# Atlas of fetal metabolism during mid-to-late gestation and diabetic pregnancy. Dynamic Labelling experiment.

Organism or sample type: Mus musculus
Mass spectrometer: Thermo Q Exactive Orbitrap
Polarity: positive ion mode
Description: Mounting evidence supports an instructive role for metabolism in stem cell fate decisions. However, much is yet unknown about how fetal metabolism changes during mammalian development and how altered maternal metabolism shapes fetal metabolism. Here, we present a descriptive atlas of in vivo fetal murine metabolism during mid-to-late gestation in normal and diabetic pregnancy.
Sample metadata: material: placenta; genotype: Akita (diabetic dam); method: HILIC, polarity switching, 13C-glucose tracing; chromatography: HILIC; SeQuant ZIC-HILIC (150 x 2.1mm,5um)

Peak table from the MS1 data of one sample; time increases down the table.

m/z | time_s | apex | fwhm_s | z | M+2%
658.7865 | 1147 | 2.9e3 | 66 | - | -
168.1014 | 1147 | 2.4e3 | 23 | - | -
556.8516 | 1150 | 5.7e3 | 399 | - | -
317.9327 | 1150 | 4.1e3 | 409 | - | -
180.1012 | 1150 | 3.4e3 | 397 | - | -
786.7797 | 1150 | 3.3e3 | 128 | - | -
472.8653 | 1150 | 3.1e3 | 194 | - | -
258.8949 | 1150 | 2.8e3 | 36 | - | -
312.9431 | 1153 | 7.3e3 | 356 | - | -
367.9098 | 1153 | 3.4e3 | 46 | - | -
299.2569 | 1153 | 2.9e3 | 53 | - | -
153.0654 | 1153 | 2.8e3 | 13 | - | -
144.0362 | 1153 | 2.7e3 | 33 | - | -
393.9044 | 1153 | 2.6e3 | 49 | - | -
151.0861 | 1153 | 2.6e3 | 29 | - | -
555.8130 | 1153 | 2.5e3 | 20 | - | -
352.9199 | 1157 | 4.3e4 | 436 | - | -
334.9594 | 1157 | 4.5e3 | 396 | - | -
138.0658 | 1157 | 3.5e3 | 56 | - | -
133.0857 | 1157 | 3.4e3 | 42 | - | -
287.2206 | 1157 | 3.0e3 | 26 | - | -
275.9224 | 1160 | 4.7e3 | 138 | - | -
120.0555 | 1160 | 3.0e3 | 105 | - | -
101.0792 | 1160 | 2.9e3 | 33 | - | -
112.1160 | 1163 | 3.7e3 | 43 | - | -
212.1180 | 1163 | 3.5e3 | 33 | - | -
128.0816 | 1163 | 3.4e3 | 523 | - | -
195.1375 | 1163 | 3.3e3 | 82 | - | -
314.1779 | 1163 | 3.0e3 | 194 | - | -
140.9587 | 1163 | 2.6e3 | 33 | - | -
297.9589 | 1167 | 2.1e4 | 445 | - | -
373.9436 | 1167 | 3.1e3 | 95 | - | -
179.1061 | 1167 | 2.9e3 | 49 | - | -
138.0910 | 1167 | 2.8e3 | 39 | - | -
353.9328 | 1167 | 2.8e3 | 26 | - | -
652.8383 | 1167 | 2.5e3 | 29 | - | -
334.9094 | 1170 | 1.1e4 | 419 | - | -
454.8688 | 1170 | 5.8e3 | 536 | - | -
585.9882 | 1170 | 4.6e3 | 419 | - | -
161.0496 | 1170 | 4.2e3 | 398 | - | -
